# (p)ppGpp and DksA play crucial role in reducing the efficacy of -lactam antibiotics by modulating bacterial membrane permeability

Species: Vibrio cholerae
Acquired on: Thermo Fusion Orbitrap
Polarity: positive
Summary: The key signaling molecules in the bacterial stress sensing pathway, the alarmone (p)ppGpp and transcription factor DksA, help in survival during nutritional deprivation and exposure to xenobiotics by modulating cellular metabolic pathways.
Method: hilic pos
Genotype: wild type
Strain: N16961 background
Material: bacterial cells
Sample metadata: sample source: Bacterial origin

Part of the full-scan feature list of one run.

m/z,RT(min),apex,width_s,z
482.9540,1.72,7.2e3,14,-
320.2878,1.72,7.1e3,14,-
777.8522,1.75,8.5e4,7,-
773.8579,1.75,7.5e4,7,-
796.7846,1.75,6.8e4,7,-
794.7877,1.75,5.8e4,7,-
779.8494,1.75,5.2e4,7,-
798.7817,1.75,5.2e4,7,-
817.7139,1.75,3.9e4,7,-
800.7787,1.75,3.4e4,7,-
819.7109,1.75,3.1e4,7,-
815.7166,1.75,3.1e4,9,-
335.2541,1.75,3.1e4,11,-
821.7085,1.75,2.6e4,11,-
759.8811,1.75,2.4e4,5,-
840.6403,1.75,2.3e4,7,-
781.8464,1.75,2.3e4,7,-
288.2897,1.75,2.2e4,9,-
838.6434,1.75,2.2e4,7,-
285.0983,1.75,1.6e4,14,-
342.3731,1.75,1.6e4,7,-
836.6464,1.75,1.5e4,9,-
859.5728,1.75,1.5e4,12,-
842.6379,1.75,1.4e4,12,-
215.1254,1.75,1.1e4,23,-
169.1336,1.75,9.8e3,28,-
480.2807,1.75,7.3e3,27,-
84.0809,1.75,6.7e3,28,-
113.0711,1.75,6.5e3,18,-
748.9349,1.78,1.6e4,5,-
740.9485,1.78,1.6e4,7,-
314.3418,1.78,1.5e4,11,-
247.0748,1.78,1.5e4,12,-
94.0322,1.78,1.3e4,9,-
430.2438,1.78,1.1e4,27,-
502.2437,1.78,7.1e3,30,-
125.1074,1.78,6.7e3,27,-
113.0598,1.78,6.3e3,14,-
349.0546,1.81,4.4e4,14,-
127.0503,1.81,2.5e4,11,-
